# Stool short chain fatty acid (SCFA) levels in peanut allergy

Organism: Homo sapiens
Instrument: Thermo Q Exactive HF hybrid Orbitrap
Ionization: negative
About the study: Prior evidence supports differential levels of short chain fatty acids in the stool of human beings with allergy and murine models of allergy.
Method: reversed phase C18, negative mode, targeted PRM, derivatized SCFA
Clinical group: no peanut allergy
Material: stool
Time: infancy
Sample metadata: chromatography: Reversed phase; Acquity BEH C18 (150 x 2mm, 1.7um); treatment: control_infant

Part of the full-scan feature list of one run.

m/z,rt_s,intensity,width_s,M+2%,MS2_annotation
254.0607,488,1.6e5,4,-,
276.9919,489,1.4e5,66,-,
245.0018,489,4.8e4,36,-,
209.1120,489,3.7e4,4,-,
325.9934,489,5.7e4,5,-,
370.0301,489,1.5e5,4,-,
438.0177,489,1.2e5,4,-,
221.0042,489,4.4e4,118,-,
152.0457,489,2.6e4,2,-,
339.1004,490,1.5e5,4,-,
264.0783,490,2.6e4,4,-,
321.9982,490,3.4e5,5,70,
451.2225,490,3.0e5,3,-,
487.1992,490,2.3e5,3,37,
308.9983,490,1.6e5,73,-,
360.0016,490,4.4e4,4,-,
323.0845,490,4.1e4,4,-,
452.9237,490,2.6e4,5,-,
225.1070,490,6.8e7,4,1,
261.0842,490,5.9e6,4,32,
288.1032,490,1.2e6,4,-,
271.1131,490,9.8e5,4,-,
226.1046,490,6.7e5,4,7,
293.0951,490,1.9e5,4,-,
327.0328,490,8.1e4,5,-,
323.0061,490,7.8e4,5,-,
323.0751,490,5.7e4,4,-,
332.0271,490,4.5e4,4,-,
315.1394,490,4.1e4,4,-,
351.9695,490,4.0e4,5,-,
224.1012,490,1.9e5,4,-,
349.9724,490,7.5e4,4,-,
262.0817,490,5.9e4,3,-,
325.0040,490,4.9e4,4,-,
317.0037,490,2.7e4,5,-,
258.0653,491,2.4e5,4,38,
343.0434,491,1.2e5,4,-,
268.0942,491,4.7e4,3,-,
329.0282,491,3.9e4,4,-,
159.0067,491,3.6e4,141,-,
173.0026,491,3.2e4,69,-,
448.2037,491,2.7e4,4,-,
222.0886,492,3.5e6,4,1,C10H12N3O3-
198.9996,492,4.0e4,34,-,
193.0090,492,3.3e4,52,-,
285.0844,492,6.0e4,4,-,
275.0164,492,5.8e4,93,-,
223.0857,492,3.5e4,4,-,
176.8167,492,2.9e4,16,-,
171.8313,492,2.6e4,1,-,
158.9778,493,2.2e5,79,-,
453.2866,493,1.1e5,2,-,
407.2809,493,7.8e4,2,-,
232.7636,493,4.3e4,16,-,
234.7615,493,3.3e4,12,-,
205.8395,495,1.3e5,62,-,
228.1605,498,2.7e4,4,-,
325.0947,498,2.8e4,3,-,
197.8076,499,2.9e4,65,-,
171.8312,500,5.4e4,16,-,
167.8361,507,1.5e5,59,-,
209.8336,512,4.3e4,61,-,
169.8331,512,1.5e5,58,-,
171.8312,512,4.8e4,5,-,
255.8223,512,3.7e4,61,-,
171.8312,517,4.8e4,14,-,
222.0520,517,5.3e4,3,-,
379.2344,518,3.2e4,15,-,
373.0908,519,5.7e4,3,-,
387.1067,519,3.6e4,3,-,
230.9862,519,3.6e4,24,-,
347.2444,522,4.8e4,3,-,
198.0929,523,3.9e4,3,-,
268.9860,524,3.1e4,13,-,
471.2429,528,3.1e4,2,-,
263.8779,529,2.7e5,4,71,
165.9784,529,1.2e5,3,10,
363.7744,529,4.9e4,3,-,
267.8733,529,4.1e4,3,-,
361.7766,529,3.3e4,3,-,
365.7717,529,2.6e4,3,-,
461.1072,529,9.5e4,3,-,
171.8312,530,4.6e4,2,-,
294.9824,531,5.8e4,47,-,
171.8312,533,4.2e4,2,-,
262.9925,533,3.6e4,18,-,
171.8312,533,4.4e4,1,-,
206.9884,534,3.9e4,53,-,
228.9905,534,1.4e5,32,-,
237.0356,535,3.2e4,67,-,
231.0062,535,8.3e4,25,-,
322.0685,535,5.1e4,3,-,
171.8310,535,4.1e4,1,-,
382.0898,535,3.2e6,3,2,
194.0567,535,1.4e5,3,-,
350.0635,535,9.1e4,3,-,
418.0666,535,6.2e4,3,36,
232.7640,535,4.1e4,4,-,
383.0873,535,2.8e4,3,-,
450.0774,536,1.6e5,3,-,
